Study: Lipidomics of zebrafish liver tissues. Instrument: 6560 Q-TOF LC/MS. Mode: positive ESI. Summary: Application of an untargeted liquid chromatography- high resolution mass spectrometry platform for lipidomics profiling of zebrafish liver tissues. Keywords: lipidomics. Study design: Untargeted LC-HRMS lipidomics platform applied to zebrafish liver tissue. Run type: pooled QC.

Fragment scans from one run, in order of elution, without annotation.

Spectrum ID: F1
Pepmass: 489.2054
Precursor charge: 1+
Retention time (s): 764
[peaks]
133.0839 ... 5; 165.0547 ... 34; 195.1464 ... 11; 447.3772 ... 8
453.2179 ... 28; 489.1995 ... 100

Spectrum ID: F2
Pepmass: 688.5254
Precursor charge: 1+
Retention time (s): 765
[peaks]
87.0423 ... 12; 202.1111 ... 22; 306.2772 ... 11; 308.0839 ... 18
439.3106 ... 10; 461.2455 ... 14; 503.3031 ... 7; 526.9380 ... 5
559.3421 ... 3; 688.5179 ... 100

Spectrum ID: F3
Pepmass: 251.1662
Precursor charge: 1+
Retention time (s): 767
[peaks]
75.0437 ... 15; 196.9655 ... 14; 223.9763 ... 100

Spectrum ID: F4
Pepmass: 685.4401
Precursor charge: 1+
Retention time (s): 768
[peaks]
89.0067 ... 20; 115.0184 ... 9; 117.0169 ... 17; 143.0156 ... 8
144.0191 ... 4; 145.0125 ... 4; 161.0254 ... 18; 387.1382 ... 5
414.3074 ... 4; 415.3131 ... 23; 427.3055 ... 7; 432.3290 ... 5
622.5616 ... 4; 685.4337 ... 100

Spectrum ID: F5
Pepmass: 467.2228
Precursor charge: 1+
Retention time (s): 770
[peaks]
73.0635 ... 100; 89.0598 ... 69; 173.0984 ... 13; 209.1141 ... 14
210.1198 ... 12; 227.0863 ... 5; 287.3131 ... 15; 313.2360 ... 32

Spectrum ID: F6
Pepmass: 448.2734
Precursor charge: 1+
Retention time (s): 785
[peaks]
73.0659 ... 14; 85.0985 ... 21; 100.1215 ... 10; 173.0939 ... 19
191.1070 ... 100; 431.2534 ... 9; 432.4131 ... 13; 448.2676 ... 15

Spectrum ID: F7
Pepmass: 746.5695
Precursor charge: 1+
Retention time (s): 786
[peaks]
63.0613 ... 21; 67.0525 ... 14; 133.0132 ... 5; 133.0881 ... 16
173.1156 ... 12; 221.1389 ... 15; 573.0552 ... 16; 605.5493 ... 32
711.4165 ... 15; 746.5690 ... 100

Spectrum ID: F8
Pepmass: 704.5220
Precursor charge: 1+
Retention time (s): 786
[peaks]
89.0577 ... 87; 108.0805 ... 100; 133.0839 ... 57; 136.1203 ... 85
221.1373 ... 59; 324.3588 ... 88; 415.3194 ... 43; 645.0800 ... 21
687.6140 ... 65

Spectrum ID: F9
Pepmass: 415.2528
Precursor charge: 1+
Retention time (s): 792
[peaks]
173.0959 ... 45; 175.1094 ... 100; 176.1137 ... 19; 251.1054 ... 33
284.2924 ... 22; 325.2082 ... 26; 331.1809 ... 32

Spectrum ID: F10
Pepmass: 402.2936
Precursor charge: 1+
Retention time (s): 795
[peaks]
77.0784 ... 14; 129.0173 ... 5; 209.1188 ... 9; 310.3483 ... 10
402.2915 ... 100

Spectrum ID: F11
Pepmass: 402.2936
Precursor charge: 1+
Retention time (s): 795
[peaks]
73.0632 ... 7; 81.0324 ... 7; 283.2565 ... 10; 310.3069 ... 18
402.2885 ... 100

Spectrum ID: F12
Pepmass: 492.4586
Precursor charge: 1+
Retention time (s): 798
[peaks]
71.0857 ... 14; 107.0475 ... 100; 108.0525 ... 11; 133.0841 ... 23
149.0589 ... 49; 150.0634 ... 34; 151.0949 ... 10; 209.1187 ... 19
248.1508 ... 22; 251.1626 ... 4; 419.3534 ... 11; 420.3581 ... 18
492.4638 ... 46

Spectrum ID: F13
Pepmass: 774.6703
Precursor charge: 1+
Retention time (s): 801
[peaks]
76.0762 ... 100; 119.0839 ... 32; 251.1670 ... 14; 535.3101 ... 6

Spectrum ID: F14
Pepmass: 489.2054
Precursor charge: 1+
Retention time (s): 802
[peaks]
89.0588 ... 43; 235.1329 ... 18; 433.3239 ... 29; 443.2022 ... 14
489.2034 ... 100

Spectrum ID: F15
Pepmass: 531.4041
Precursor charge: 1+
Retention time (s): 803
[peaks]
105.0004 ... 75; 107.0493 ... 72; 115.0172 ... 100; 143.0151 ... 30
329.2105 ... 87; 515.4160 ... 25

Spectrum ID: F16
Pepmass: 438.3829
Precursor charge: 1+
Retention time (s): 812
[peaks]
64.9775 ... 27; 89.0598 ... 24; 133.0844 ... 25; 177.1083 ... 14
178.1133 ... 23; 186.0923 ... 20; 239.1477 ... 100; 337.1384 ... 5
350.1752 ... 9; 357.1453 ... 7

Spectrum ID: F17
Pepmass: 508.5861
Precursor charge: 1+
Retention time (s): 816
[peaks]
146.9117 ... 15; 176.9874 ... 18; 226.9932 ... 8; 251.1617 ... 20
252.1699 ... 9; 306.8908 ... 16; 339.2699 ... 13; 346.3298 ... 15
448.2802 ... 12; 508.5819 ... 100

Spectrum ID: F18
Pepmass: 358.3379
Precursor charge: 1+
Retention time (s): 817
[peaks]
123.0396 ... 3; 131.0729 ... 7; 135.0027 ... 5; 170.9816 ... 2
177.0246 ... 4; 227.0526 ... 12; 297.1212 ... 3; 299.0873 ... 8
358.3365 ... 100

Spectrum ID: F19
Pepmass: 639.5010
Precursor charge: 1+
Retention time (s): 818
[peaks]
64.9774 ... 30; 228.9843 ... 79; 229.9852 ... 16; 363.2876 ... 10
371.1565 ... 7; 392.9893 ... 24; 402.0949 ... 5; 639.4951 ... 100

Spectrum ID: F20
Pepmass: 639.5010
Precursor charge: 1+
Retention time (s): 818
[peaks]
64.9778 ... 3; 209.1190 ... 3; 228.9832 ... 12; 269.0014 ... 3
277.9987 ... 9; 392.9905 ... 23; 393.0364 ... 2; 393.7671 ... 2
393.9973 ... 2; 474.9930 ... 31; 475.9960 ... 3; 556.9970 ... 11
580.0128 ... 2; 639.4962 ... 100

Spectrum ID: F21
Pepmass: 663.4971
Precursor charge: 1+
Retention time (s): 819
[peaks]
128.9536 ... 6; 268.9922 ... 16; 274.9629 ... 7; 318.9443 ... 7
319.9880 ... 6; 337.2747 ... 5; 441.1766 ... 6; 446.9547 ... 15
476.9958 ... 6; 508.8758 ... 12; 525.8943 ... 9; 551.3347 ... 7
574.1255 ... 10; 663.4927 ... 100

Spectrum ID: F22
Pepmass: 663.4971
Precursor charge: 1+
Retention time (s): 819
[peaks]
133.0841 ... 10; 140.0662 ... 27; 269.0008 ... 5; 410.9276 ... 16
412.1872 ... 5; 525.8876 ... 10; 525.9341 ... 13; 526.1558 ... 18
543.9504 ... 5; 585.9377 ... 9; 607.3929 ... 9; 608.3911 ... 5
644.8798 ... 8; 663.4937 ... 100

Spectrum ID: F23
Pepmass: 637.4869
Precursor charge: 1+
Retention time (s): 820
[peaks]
104.9910 ... 29; 186.9966 ... 22; 244.9493 ... 13; 268.9998 ... 100
271.9727 ... 10; 283.2618 ... 8; 390.9738 ... 20; 433.0020 ... 13
515.0302 ... 7; 516.9208 ... 10; 552.9525 ... 9; 605.9221 ... 8
637.4802 ... 92

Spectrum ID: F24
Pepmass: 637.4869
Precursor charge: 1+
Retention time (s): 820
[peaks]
104.9903 ... 16; 186.9964 ... 16; 228.9859 ... 18; 268.9979 ... 100
351.0031 ... 27; 354.8658 ... 32; 392.9867 ... 16; 412.9676 ... 25
433.0067 ... 34; 464.9482 ... 10; 473.3277 ... 9; 513.7924 ... 9
515.0064 ... 44; 637.4791 ... 91

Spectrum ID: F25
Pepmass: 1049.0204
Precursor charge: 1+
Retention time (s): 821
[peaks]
135.0030 ... 14; 186.9930 ... 26; 228.9832 ... 38; 268.9976 ... 100
392.9917 ... 27; 433.0022 ... 33; 474.9902 ... 35; 515.0067 ... 56
538.9613 ... 14; 556.9990 ... 73; 638.9933 ... 62; 721.0008 ... 69
803.0099 ... 20; 885.0052 ... 13

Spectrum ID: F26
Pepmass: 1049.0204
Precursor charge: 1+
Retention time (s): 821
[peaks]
433.0008 ... 66; 515.0101 ... 90; 556.9974 ... 81; 597.0109 ... 30
638.9995 ... 30; 721.0026 ... 84; 721.9971 ... 33; 803.0040 ... 43
885.0040 ... 100; 926.0264 ... 26; 967.0077 ... 36; 1007.0289 ... 23
1008.0276 ... 22; 1049.0165 ... 52

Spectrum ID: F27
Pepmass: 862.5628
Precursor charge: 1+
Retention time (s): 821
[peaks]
104.9915 ... 16; 228.9803 ... 50; 263.2386 ... 25; 268.9956 ... 66
288.9845 ... 30; 433.0038 ... 18; 475.9961 ... 31; 501.9956 ... 25
597.4811 ... 43; 698.9614 ... 20; 699.1765 ... 16; 721.4728 ... 22
780.5514 ... 100; 862.5581 ... 27

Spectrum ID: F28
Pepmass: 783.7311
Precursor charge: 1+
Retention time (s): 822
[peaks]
86.0943 ... 14; 146.9795 ... 27; 269.0015 ... 43; 271.0055 ... 13
350.9972 ... 32; 360.3629 ... 100; 361.3605 ... 15; 388.3967 ... 63
392.9873 ... 18; 435.0153 ... 16; 456.9707 ... 13; 515.0498 ... 15
556.9994 ... 13; 559.9653 ... 14

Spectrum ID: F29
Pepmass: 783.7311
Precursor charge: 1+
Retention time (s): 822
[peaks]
146.9796 ... 16; 186.9925 ... 30; 268.9977 ... 100; 360.3643 ... 98
388.3940 ... 58; 392.9901 ... 20; 433.0061 ... 42; 474.9971 ... 22
515.0068 ... 67; 516.0024 ... 27; 679.0100 ... 28; 679.0551 ... 16
724.5041 ... 35; 783.7238 ... 91

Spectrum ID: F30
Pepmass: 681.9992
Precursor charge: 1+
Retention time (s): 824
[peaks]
104.9899 ... 7; 135.0029 ... 6; 186.9946 ... 37; 268.9988 ... 100
270.0025 ... 18; 270.9724 ... 14; 271.0030 ... 18; 272.0025 ... 7
351.0025 ... 7; 353.0045 ... 6; 358.0615 ... 7; 433.0072 ... 20
435.9724 ... 8; 437.1815 ... 16

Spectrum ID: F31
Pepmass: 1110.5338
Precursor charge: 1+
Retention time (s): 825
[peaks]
268.9968 ... 87; 392.9885 ... 23; 433.0043 ... 100; 474.9928 ... 30
515.0103 ... 93; 556.9965 ... 89; 597.0103 ... 43; 639.0014 ... 50
679.0152 ... 51; 721.0029 ... 54; 761.0134 ... 40; 803.0043 ... 28
843.0174 ... 71; 967.0093 ... 23

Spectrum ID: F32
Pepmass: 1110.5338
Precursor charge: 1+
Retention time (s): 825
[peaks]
325.2097 ... 61; 433.0015 ... 65; 515.0090 ... 100; 679.0130 ... 53
680.0116 ... 40; 721.0034 ... 39; 761.0126 ... 84; 802.9991 ... 63
843.0221 ... 95; 885.0020 ... 43; 925.0122 ... 38; 967.0170 ... 51
1007.0273 ... 53; 1049.0106 ... 60

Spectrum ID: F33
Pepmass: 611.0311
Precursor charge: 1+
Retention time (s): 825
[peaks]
186.9958 ... 35; 201.0143 ... 30; 268.9978 ... 37; 270.0071 ... 16
283.0156 ... 100; 583.6625 ... 33

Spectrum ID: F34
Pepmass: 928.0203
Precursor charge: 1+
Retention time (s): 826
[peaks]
104.9916 ... 33; 186.9953 ... 14; 268.9982 ... 100; 393.6859 ... 23
433.0010 ... 59; 436.9740 ... 21; 515.0107 ... 16; 516.0153 ... 18
517.0150 ... 16; 517.9838 ... 43; 557.0270 ... 17; 597.0060 ... 36
679.0110 ... 15; 767.1443 ... 19

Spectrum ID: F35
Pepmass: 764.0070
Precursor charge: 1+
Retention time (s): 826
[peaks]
104.9932 ... 20; 228.9817 ... 22; 268.9961 ... 100; 269.9998 ... 31
270.9998 ... 10; 272.0048 ... 11; 340.0641 ... 14; 350.9991 ... 10
390.9847 ... 12; 433.0031 ... 33; 434.9765 ... 25; 435.9757 ... 26
515.0212 ... 13; 518.0058 ... 12

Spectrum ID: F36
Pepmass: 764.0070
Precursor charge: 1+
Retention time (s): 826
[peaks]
268.9967 ... 83; 272.0055 ... 25; 433.0028 ... 49; 434.0027 ... 34
435.0035 ... 25; 436.0099 ... 19; 515.0052 ... 100; 516.0010 ... 22
517.0097 ... 39; 517.9845 ... 31; 518.0236 ... 19; 598.9780 ... 24
723.4163 ... 50; 763.9975 ... 20

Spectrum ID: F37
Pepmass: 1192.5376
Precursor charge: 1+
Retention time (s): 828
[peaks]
268.9983 ... 39; 392.9921 ... 29; 433.0056 ... 57; 474.9914 ... 18
515.0093 ... 100; 556.9935 ... 38; 639.0045 ... 46; 679.0114 ... 27
721.0061 ... 53; 761.0188 ... 25; 803.0092 ... 28; 804.0056 ... 18
843.0263 ... 43; 885.0099 ... 33

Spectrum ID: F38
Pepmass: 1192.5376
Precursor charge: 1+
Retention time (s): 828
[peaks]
268.9973 ... 54; 515.0089 ... 98; 516.0085 ... 64; 556.9991 ... 49
597.0077 ... 56; 638.9993 ... 65; 761.0190 ... 73; 805.5231 ... 31
843.0213 ... 36; 886.0096 ... 63; 926.0161 ... 40; 1007.0214 ... 100
1089.0293 ... 31; 1131.0133 ... 52

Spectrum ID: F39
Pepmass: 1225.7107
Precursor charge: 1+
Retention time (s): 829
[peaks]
268.9972 ... 23; 433.0029 ... 91; 474.9959 ... 13; 515.0071 ... 100
649.4762 ... 17; 679.0112 ... 16; 680.0179 ... 15; 761.0286 ... 27
843.0262 ... 24; 925.0179 ... 28; 1007.0159 ... 15; 1007.2468 ... 13
1089.0260 ... 12; 1171.0424 ... 16

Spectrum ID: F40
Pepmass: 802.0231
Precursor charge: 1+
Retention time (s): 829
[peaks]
104.9925 ... 10; 186.9949 ... 19; 228.9832 ... 18; 268.9984 ... 100
270.0017 ... 8; 351.0011 ... 10; 392.9897 ... 28; 433.0040 ... 61
474.9930 ... 11; 515.0085 ... 44; 516.0087 ... 6; 556.9965 ... 9
597.0129 ... 8; 679.0142 ... 5

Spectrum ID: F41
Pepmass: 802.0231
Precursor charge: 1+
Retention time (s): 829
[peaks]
186.9943 ... 7; 268.9982 ... 58; 392.9893 ... 9; 433.0052 ... 77
474.9922 ... 10; 515.0079 ... 100; 516.0099 ... 12; 556.9937 ... 25
597.0092 ... 30; 638.9991 ... 25; 679.0123 ... 31; 680.0156 ... 7
721.0022 ... 10; 761.0159 ... 19

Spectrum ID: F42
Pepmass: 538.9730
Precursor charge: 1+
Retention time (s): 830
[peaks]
104.9966 ... 4; 128.9548 ... 100; 269.0021 ... 18; 292.9615 ... 20

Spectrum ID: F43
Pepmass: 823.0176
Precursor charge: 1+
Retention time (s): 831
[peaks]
104.9914 ... 6; 186.9932 ... 11; 228.9815 ... 32; 268.9976 ... 100
269.9985 ... 8; 350.9994 ... 12; 392.9889 ... 34; 433.0038 ... 28
474.9903 ... 30; 515.0054 ... 31; 556.9961 ... 30; 597.0117 ... 8
638.9974 ... 14; 720.9968 ... 8

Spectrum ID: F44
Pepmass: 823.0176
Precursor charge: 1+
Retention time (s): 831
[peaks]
268.9968 ... 94; 392.9876 ... 19; 433.0014 ... 68; 434.0055 ... 15
474.9918 ... 31; 515.0047 ... 100; 516.0078 ... 20; 556.9929 ... 38
597.0095 ... 22; 638.9972 ... 30; 679.0120 ... 36; 721.0010 ... 56
761.0138 ... 32; 803.0056 ... 35

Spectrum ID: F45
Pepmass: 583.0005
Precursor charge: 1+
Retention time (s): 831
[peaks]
62.9828 ... 10; 104.9913 ... 36; 135.0011 ... 10; 186.9921 ... 34
254.9771 ... 14; 255.0574 ... 6; 268.9959 ... 100; 337.0327 ... 8
418.9865 ... 4; 568.9264 ... 13

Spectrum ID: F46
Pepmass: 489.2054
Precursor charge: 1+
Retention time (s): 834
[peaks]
162.0455 ... 15; 243.9958 ... 10; 453.2199 ... 41; 489.2040 ... 100

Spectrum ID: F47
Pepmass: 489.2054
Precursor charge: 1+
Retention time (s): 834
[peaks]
326.0551 ... 49; 453.2301 ... 20; 489.1996 ... 100

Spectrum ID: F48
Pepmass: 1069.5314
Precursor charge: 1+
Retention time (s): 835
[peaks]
268.9960 ... 100; 270.0055 ... 23; 350.9960 ... 27; 433.0041 ... 93
474.9913 ... 24; 515.0099 ... 76; 556.9923 ... 58; 597.0091 ... 28
637.9608 ... 35; 638.9995 ... 55; 679.0153 ... 30; 702.9760 ... 35
720.9953 ... 62; 852.9174 ... 26

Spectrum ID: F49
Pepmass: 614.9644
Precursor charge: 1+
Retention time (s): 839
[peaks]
64.9751 ... 18; 87.0453 ... 19; 104.9903 ... 10; 121.0045 ... 10
146.9111 ... 16; 186.9907 ... 19; 204.9378 ... 22; 228.9833 ... 100
268.9972 ... 15; 383.1635 ... 8; 386.9687 ... 23; 392.9892 ... 8
410.8262 ... 6; 534.8916 ... 13

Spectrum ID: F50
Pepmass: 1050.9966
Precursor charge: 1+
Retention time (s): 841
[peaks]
104.9930 ... 47; 268.9962 ... 35; 351.0023 ... 17; 515.0052 ... 38
640.9666 ... 22; 681.3311 ... 20; 762.9683 ... 24; 886.9727 ... 49
930.3580 ... 14; 968.4546 ... 29; 968.9777 ... 100; 1007.0474 ... 19
1024.9604 ... 21; 1050.9823 ... 83
